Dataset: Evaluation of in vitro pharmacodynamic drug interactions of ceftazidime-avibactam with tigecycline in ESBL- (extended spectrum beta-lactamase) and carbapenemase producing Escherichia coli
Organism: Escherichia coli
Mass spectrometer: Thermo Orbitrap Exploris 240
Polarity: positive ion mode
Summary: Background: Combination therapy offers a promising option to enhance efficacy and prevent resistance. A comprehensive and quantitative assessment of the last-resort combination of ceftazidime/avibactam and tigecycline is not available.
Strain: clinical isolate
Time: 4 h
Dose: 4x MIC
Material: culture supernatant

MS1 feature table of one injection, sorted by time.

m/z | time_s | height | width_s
104.0705 | 624 | 3.7e6 | 5
120.0806 | 624 | 1.8e6 | 14
475.2395 | 624 | 1.4e6 | 6
604.2816 | 624 | 7.5e5 | 14
256.1654 | 625 | 2.1e6 | 7
332.3308 | 625 | 1.2e6 | 153
428.2865 | 625 | 9.2e5 | 19
318.1657 | 625 | 8.7e5 | 7
361.1715 | 625 | 6.3e5 | 7
199.0825 | 625 | 5.6e5 | 6
365.2181 | 625 | 5.5e5 | 7
409.2554 | 625 | 5.2e5 | 8
118.0861 | 626 | 5.8e6 | 22
276.1075 | 626 | 1.3e6 | 6
323.1841 | 626 | 1.3e6 | 8
411.2349 | 626 | 6.0e5 | 11
72.0806 | 626 | 4.0e6 | 8
244.1290 | 627 | 3.4e6 | 7
90.0548 | 627 | 3.4e6 | 6
586.2824 | 627 | 2.5e6 | 10
258.1559 | 627 | 1.1e6 | 8
227.6548 | 627 | 1.1e6 | 14
168.0766 | 628 | 4.3e6 | 7
74.0599 | 628 | 1.3e6 | 6
166.0861 | 629 | 6.5e6 | 20
229.1294 | 629 | 1.7e6 | 7
372.1875 | 629 | 9.9e5 | 8
460.2332 | 629 | 7.2e5 | 9
104.0705 | 630 | 3.8e6 | 12
384.1875 | 630 | 2.9e6 | 8
227.1025 | 630 | 2.1e6 | 16
467.2609 | 630 | 1.4e6 | 7
244.1655 | 630 | 8.4e5 | 9
485.2350 | 630 | 5.6e5 | 16
506.2241 | 630 | 5.5e5 | 9
293.1130 | 632 | 1.3e6 | 6
581.8138 | 632 | 9.8e5 | 12
230.1497 | 632 | 9.6e5 | 8
147.0763 | 633 | 2.8e6 | 14
221.1131 | 633 | 1.3e6 | 8
230.1135 | 633 | 7.2e5 | 7
346.1607 | 633 | 5.8e5 | 6
275.1348 | 633 | 5.6e5 | 6
90.0548 | 634 | 3.6e6 | 16
237.0902 | 634 | 1.4e6 | 19
458.2971 | 634 | 6.2e5 | 9
520.2764 | 635 | 1.0e6 | 17
359.2651 | 635 | 8.4e5 | 12
556.2721 | 635 | 7.7e5 | 12
120.0654 | 636 | 3.7e6 | 12
562.2711 | 636 | 8.6e5 | 7
511.3234 | 636 | 8.1e5 | 10
72.0807 | 638 | 3.4e6 | 7
414.1981 | 638 | 9.5e5 | 11
345.2242 | 638 | 1.5e6 | 10
288.1944 | 639 | 1.3e6 | 14
322.1771 | 639 | 5.7e5 | 6
323.1840 | 640 | 1.2e6 | 10
70.0638 | 640 | 1.1e6 | 13
310.1845 | 640 | 7.7e5 | 14
612.2980 | 640 | 6.2e5 | 21
166.0861 | 642 | 6.6e6 | 10
118.0861 | 642 | 5.2e6 | 13
575.3980 | 642 | 8.1e5 | 10
150.0582 | 643 | 3.8e6 | 16
120.0806 | 643 | 2.1e6 | 10
288.2133 | 643 | 1.8e6 | 24
362.1556 | 643 | 8.6e5 | 7
609.3821 | 643 | 5.7e5 | 8
289.2000 | 644 | 3.9e6 | 23
272.1351 | 644 | 1.2e6 | 6
288.2696 | 644 | 5.3e5 | 7
72.0806 | 645 | 3.8e6 | 7
159.0763 | 645 | 3.0e6 | 7
189.0869 | 645 | 1.0e6 | 7
176.1028 | 646 | 3.8e6 | 7
203.1501 | 646 | 1.9e6 | 11
376.1712 | 646 | 5.7e5 | 9
84.0806 | 646 | 5.4e5 | 23
603.3339 | 647 | 2.9e6 | 7
260.2000 | 647 | 1.8e6 | 7
290.2089 | 647 | 9.9e5 | 7
274.1873 | 648 | 4.1e6 | 9
150.0581 | 648 | 3.5e6 | 15
120.0654 | 648 | 3.2e6 | 16
260.1870 | 648 | 7.8e5 | 19
148.0605 | 649 | 3.4e6 | 4
120.0806 | 649 | 1.7e6 | 5
467.2609 | 649 | 9.5e5 | 7
372.2367 | 649 | 8.3e5 | 8
282.1788 | 649 | 5.4e5 | 8
428.2613 | 651 | 1.6e6 | 7
744.3509 | 651 | 6.6e5 | 6
275.1907 | 651 | 5.7e5 | 9
330.1769 | 652 | 1.8e6 | 7
414.1980 | 652 | 1.2e6 | 10
403.2296 | 652 | 1.1e6 | 7
562.2710 | 652 | 5.2e5 | 8
457.2401 | 652 | 4.6e6 | 6
72.0806 | 652 | 3.5e6 | 12
359.2398 | 652 | 6.3e5 | 7
346.1831 | 653 | 1.8e6 | 5
148.0553 | 653 | 1.0e6 | 4
290.2087 | 653 | 9.2e5 | 8
288.1890 | 653 | 7.7e5 | 19
290.1346 | 653 | 5.6e5 | 6
267.1007 | 654 | 3.6e6 | 7
343.1721 | 654 | 2.4e6 | 6
148.0557 | 654 | 1.7e6 | 8
245.1131 | 654 | 1.4e6 | 6
218.1246 | 655 | 3.9e6 | 8
297.1078 | 655 | 1.1e6 | 7
148.0841 | 655 | 9.1e5 | 7
495.0778 | 655 | 8.9e5 | 7
228.4172 | 655 | 7.5e5 | 7
345.2241 | 656 | 6.7e6 | 7
153.0770 | 656 | 1.5e6 | 7
556.3194 | 656 | 1.2e6 | 10
131.0530 | 657 | 6.4e6 | 8
131.0337 | 657 | 1.7e6 | 8
290.2093 | 657 | 1.2e6 | 3
85.0283 | 657 | 1.0e6 | 8
451.2660 | 657 | 6.6e5 | 6
261.1936 | 658 | 2.0e6 | 4
476.2821 | 658 | 1.4e6 | 8
230.1497 | 658 | 5.5e5 | 11
129.1021 | 659 | 2.1e6 | 7
84.0791 | 659 | 1.8e6 | 7
502.2977 | 659 | 8.2e5 | 10
295.1781 | 659 | 8.2e5 | 6
148.0857 | 659 | 7.9e5 | 7
243.1702 | 660 | 5.0e6 | 6
261.1938 | 660 | 3.0e6 | 4
244.1290 | 660 | 1.4e6 | 5
84.0807 | 660 | 1.3e6 | 5
519.3859 | 660 | 1.2e6 | 5
84.0803 | 660 | 9.4e5 | 7
65.0496 | 660 | 8.2e5 | 6
456.2085 | 661 | 1.3e6 | 13
282.1786 | 661 | 6.4e5 | 7
70.0650 | 662 | 4.6e6 | 6
177.0868 | 662 | 1.7e6 | 6
74.0599 | 662 | 1.4e6 | 19
361.7007 | 662 | 1.1e6 | 9
299.1000 | 662 | 9.9e5 | 18
217.1545 | 662 | 7.2e5 | 16
620.3141 | 662 | 5.8e5 | 6
86.0963 | 663 | 6.4e6 | 67
166.0861 | 663 | 6.3e6 | 20
528.3135 | 663 | 6.2e6 | 6
150.0581 | 663 | 3.8e6 | 13
246.1811 | 663 | 1.0e6 | 6
748.3723 | 663 | 7.9e5 | 6
499.2982 | 664 | 4.2e6 | 7
488.3074 | 664 | 1.6e6 | 8
415.1933 | 664 | 1.6e6 | 6
376.1712 | 664 | 1.5e6 | 8
610.2821 | 664 | 1.4e6 | 30
612.3454 | 664 | 9.3e5 | 8
442.2294 | 664 | 9.1e5 | 6
514.2977 | 664 | 8.7e5 | 8
201.0868 | 664 | 8.3e5 | 6
472.2873 | 664 | 5.2e5 | 6
409.2443 | 665 | 6.3e6 | 7
343.2337 | 665 | 2.2e6 | 28
260.1604 | 665 | 2.1e6 | 7
343.1610 | 665 | 1.8e6 | 18
485.3077 | 665 | 1.3e6 | 8
203.1389 | 665 | 9.6e5 | 19
737.3565 | 665 | 7.6e5 | 7
584.2665 | 665 | 7.6e5 | 9
559.3807 | 665 | 5.4e5 | 7
302.1707 | 665 | 4.2e6 | 9
331.2337 | 665 | 4.2e6 | 8
458.2970 | 665 | 2.5e6 | 6
362.1556 | 665 | 1.2e6 | 6
568.2718 | 665 | 8.4e5 | 18
357.2243 | 665 | 5.4e5 | 6
120.0806 | 666 | 1.8e6 | 62
189.0868 | 666 | 7.4e5 | 6
354.1149 | 666 | 7.4e5 | 9
70.0650 | 667 | 4.4e6 | 7
72.0806 | 667 | 3.7e6 | 10
319.1398 | 668 | 4.4e6 | 11
446.7352 | 668 | 3.4e6 | 12
618.3236 | 668 | 2.9e6 | 12
446.2428 | 668 | 1.7e6 | 11
499.2506 | 668 | 1.4e6 | 7
543.2402 | 668 | 8.0e5 | 11
173.0919 | 668 | 7.1e5 | 7
423.2600 | 668 | 6.1e5 | 10
469.2766 | 668 | 5.7e5 | 10
412.1711 | 669 | 4.8e6 | 6
324.1185 | 669 | 7.3e5 | 8
190.1185 | 670 | 2.7e6 | 6
354.1770 | 670 | 7.7e5 | 7
231.0974 | 670 | 6.0e5 | 15
368.1466 | 670 | 5.3e5 | 10
242.1862 | 671 | 1.9e6 | 10
390.2114 | 671 | 1.7e6 | 9
389.2392 | 671 | 1.4e6 | 9
473.2823 | 671 | 5.6e5 | 9
625.2935 | 671 | 5.4e5 | 13
166.0861 | 672 | 5.9e6 | 6
603.3339 | 672 | 1.7e6 | 16
779.4147 | 672 | 5.3e5 | 10
274.2124 | 673 | 2.5e6 | 8
282.1787 | 673 | 6.5e5 | 7
375.2236 | 674 | 3.5e6 | 7
289.2000 | 674 | 2.8e6 | 9
575.3979 | 674 | 6.0e5 | 6
70.0650 | 676 | 4.5e6 | 12
104.0705 | 676 | 3.0e6 | 8
690.4021 | 676 | 8.1e5 | 8
207.0974 | 676 | 7.1e5 | 8
201.0869 | 677 | 3.5e6 | 5
376.1712 | 677 | 3.4e6 | 7
387.1872 | 677 | 1.6e6 | 12
225.1232 | 677 | 8.2e5 | 10
369.2494 | 677 | 5.4e5 | 19
625.3408 | 677 | 6.0e6 | 8
342.1769 | 677 | 4.0e6 | 8
313.1743 | 677 | 3.1e6 | 8
317.2181 | 677 | 2.2e6 | 8
604.2816 | 677 | 1.1e6 | 8
118.0861 | 678 | 4.8e6 | 23
72.0806 | 678 | 3.9e6 | 8
150.0582 | 678 | 3.4e6 | 17
104.0705 | 678 | 2.6e6 | 5
74.0599 | 678 | 1.0e6 | 5
240.0979 | 679 | 8.3e5 | 6
334.1796 | 680 | 2.1e6 | 9
375.2059 | 680 | 1.9e6 | 11
584.3395 | 680 | 1.5e6 | 9
665.3606 | 680 | 8.2e5 | 7
388.1824 | 680 | 6.9e5 | 13
156.1494 | 680 | 5.4e5 | 11
601.3409 | 681 | 1.8e6 | 7
641.3761 | 681 | 1.3e6 | 13
472.2035 | 681 | 7.0e5 | 9
255.1339 | 681 | 5.7e5 | 10
746.3821 | 682 | 1.3e6 | 8
375.2348 | 682 | 1.1e6 | 8
321.1919 | 682 | 8.6e5 | 14
558.3239 | 683 | 2.9e6 | 7
451.2296 | 683 | 7.1e5 | 8
486.2919 | 684 | 1.7e6 | 10
218.1134 | 684 | 1.6e6 | 6
241.0793 | 685 | 1.6e6 | 6
166.0861 | 686 | 5.6e6 | 6
72.0806 | 686 | 3.5e6 | 18
320.1450 | 686 | 8.0e5 | 7
501.2299 | 686 | 5.9e5 | 11
374.1556 | 686 | 5.5e5 | 6
440.2376 | 687 | 1.1e6 | 14
356.1925 | 687 | 9.3e5 | 13
156.0766 | 687 | 7.9e5 | 11
237.1345 | 687 | 7.0e5 | 9
277.1269 | 687 | 5.8e5 | 11
256.1423 | 687 | 5.6e5 | 10
403.2297 | 688 | 4.2e6 | 7
74.0599 | 688 | 1.1e6 | 9
312.1664 | 688 | 7.3e5 | 10
476.2823 | 689 | 5.6e6 | 7
261.1938 | 689 | 1.9e6 | 6
600.2615 | 689 | 6.2e5 | 8
278.1529 | 689 | 1.2e6 | 9
402.2456 | 689 | 9.0e5 | 12
376.1712 | 689 | 8.1e5 | 6
408.2220 | 689 | 6.7e5 | 9
517.2249 | 690 | 8.2e5 | 9
802.8436 | 690 | 7.1e5 | 7
643.3517 | 690 | 6.7e5 | 8
166.0861 | 691 | 6.2e6 | 18
260.2036 | 691 | 1.9e6 | 10
472.2146 | 691 | 1.3e6 | 6
440.1661 | 691 | 9.5e5 | 6
373.2443 | 691 | 6.9e5 | 11
260.2523 | 691 | 6.4e5 | 6
542.2563 | 692 | 1.8e6 | 13
485.2351 | 692 | 1.5e6 | 14
259.1289 | 692 | 7.8e5 | 8
564.2383 | 692 | 7.0e5 | 11
260.1379 | 692 | 7.0e5 | 7
296.1093 | 692 | 6.9e5 | 8
601.7927 | 692 | 5.2e5 | 11
242.1862 | 693 | 4.6e6 | 12
519.3859 | 693 | 3.1e6 | 6
261.1938 | 693 | 2.8e6 | 5
282.1786 | 693 | 1.5e6 | 11
632.3355 | 693 | 5.9e5 | 7
253.0855 | 693 | 5.6e5 | 8
602.3249 | 694 | 1.5e6 | 8
147.1127 | 694 | 1.0e6 | 14
129.1021 | 694 | 7.9e5 | 16
84.0806 | 694 | 5.7e5 | 11
597.3347 | 695 | 4.7e6 | 9
810.3614 | 695 | 2.6e6 | 11
554.3039 | 695 | 1.7e6 | 8
86.0947 | 695 | 8.7e5 | 10
65.0496 | 695 | 7.1e5 | 12
70.0650 | 696 | 3.9e6 | 6
260.1848 | 696 | 1.1e6 | 13
379.2086 | 696 | 8.6e5 | 9
630.2719 | 696 | 8.3e5 | 8
416.2613 | 696 | 8.3e5 | 5
294.1670 | 697 | 1.7e6 | 12
248.1241 | 697 | 7.6e5 | 6
205.0818 | 698 | 2.3e6 | 6
357.2494 | 698 | 1.3e6 | 14
472.2874 | 698 | 6.0e5 | 21
74.0599 | 699 | 1.2e6 | 28
497.2087 | 699 | 1.2e6 | 5
375.2235 | 700 | 4.8e6 | 6
271.0898 | 700 | 4.5e6 | 7
250.1053 | 700 | 1.1e6 | 7
287.0638 | 700 | 8.2e5 | 7
417.2453 | 701 | 2.7e6 | 8
504.2771 | 701 | 2.4e6 | 8
594.7906 | 701 | 7.0e5 | 7
213.0869 | 701 | 6.8e5 | 7
90.0548 | 701 | 2.7e6 | 4
120.0654 | 701 | 2.5e6 | 12
249.1450 | 701 | 2.4e6 | 8
118.0861 | 702 | 4.4e6 | 17
497.2825 | 702 | 2.2e6 | 7
347.2287 | 702 | 1.6e6 | 9
257.1607 | 702 | 1.2e6 | 8
350.1555 | 702 | 9.9e5 | 6
134.0441 | 702 | 7.2e5 | 5
418.2181 | 703 | 1.3e6 | 8
317.1452 | 703 | 1.0e6 | 8
573.2508 | 703 | 8.1e5 | 12
189.0868 | 703 | 7.9e5 | 9
90.0548 | 704 | 2.3e6 | 16
362.1555 | 704 | 1.8e6 | 13
184.0732 | 704 | 1.7e6 | 13
444.2814 | 704 | 6.9e5 | 8
299.1000 | 705 | 5.8e6 | 10
295.0956 | 705 | 3.7e6 | 6
553.2905 | 705 | 1.3e6 | 10
331.2337 | 705 | 1.2e6 | 11
376.1713 | 705 | 1.1e6 | 6
346.2212 | 705 | 8.4e5 | 6
544.3196 | 705 | 6.4e5 | 7
187.0712 | 705 | 6.0e5 | 10
189.1345 | 705 | 5.6e5 | 8
471.2921 | 706 | 1.4e6 | 9
373.1716 | 706 | 8.2e5 | 6
157.0736 | 707 | 1.3e6 | 4
156.0712 | 707 | 6.9e5 | 7
306.1592 | 708 | 5.3e6 | 9
116.0341 | 708 | 4.6e6 | 6
74.0235 | 708 | 3.0e6 | 6
416.1595 | 708 | 2.2e6 | 6
135.0480 | 708 | 1.6e6 | 6
319.9935 | 708 | 8.4e5 | 6
70.0286 | 708 | 7.2e5 | 6
138.0580 | 708 | 7.2e5 | 6
453.0309 | 708 | 6.8e5 | 4
441.2090 | 710 | 5.7e5 | 7
375.2346 | 711 | 9.2e5 | 15
460.2510 | 711 | 7.1e5 | 7
156.1034 | 711 | 6.1e5 | 11
156.0719 | 712 | 1.6e6 | 6
156.0724 | 713 | 1.5e6 | 10
156.0498 | 713 | 5.5e5 | 11
294.1670 | 713 | 4.3e6 | 14
118.0861 | 713 | 3.6e6 | 7
156.0803 | 713 | 1.7e6 | 15
526.2977 | 713 | 8.4e5 | 6
163.0711 | 714 | 1.7e6 | 6
274.1969 | 714 | 1.3e6 | 7
274.1949 | 714 | 1.1e6 | 7
115.0879 | 714 | 6.4e5 | 12
448.1822 | 714 | 5.5e5 | 11
205.0817 | 715 | 4.0e6 | 6
275.1843 | 716 | 2.7e6 | 7
157.0736 | 716 | 2.5e6 | 11
70.0638 | 716 | 8.5e5 | 10
821.4250 | 716 | 7.8e5 | 12
407.2286 | 716 | 7.1e5 | 7
187.0711 | 716 | 6.5e5 | 6
83.0602 | 716 | 5.2e5 | 13
95.0603 | 716 | 5.2e5 | 7
235.1188 | 717 | 4.8e6 | 10
175.1440 | 717 | 2.7e6 | 6
156.0732 | 717 | 1.7e6 | 3
254.1267 | 717 | 7.7e5 | 10
411.2166 | 718 | 4.4e6 | 18
72.0806 | 718 | 3.2e6 | 11
166.0861 | 719 | 5.3e6 | 5
118.0861 | 719 | 4.0e6 | 6
469.2764 | 719 | 1.1e6 | 7
498.3031 | 720 | 5.7e5 | 7
189.1596 | 721 | 6.7e6 | 6
331.2336 | 721 | 1.3e6 | 6
414.2708 | 721 | 9.0e5 | 11
491.3546 | 722 | 4.6e6 | 6
247.1785 | 722 | 3.2e6 | 7
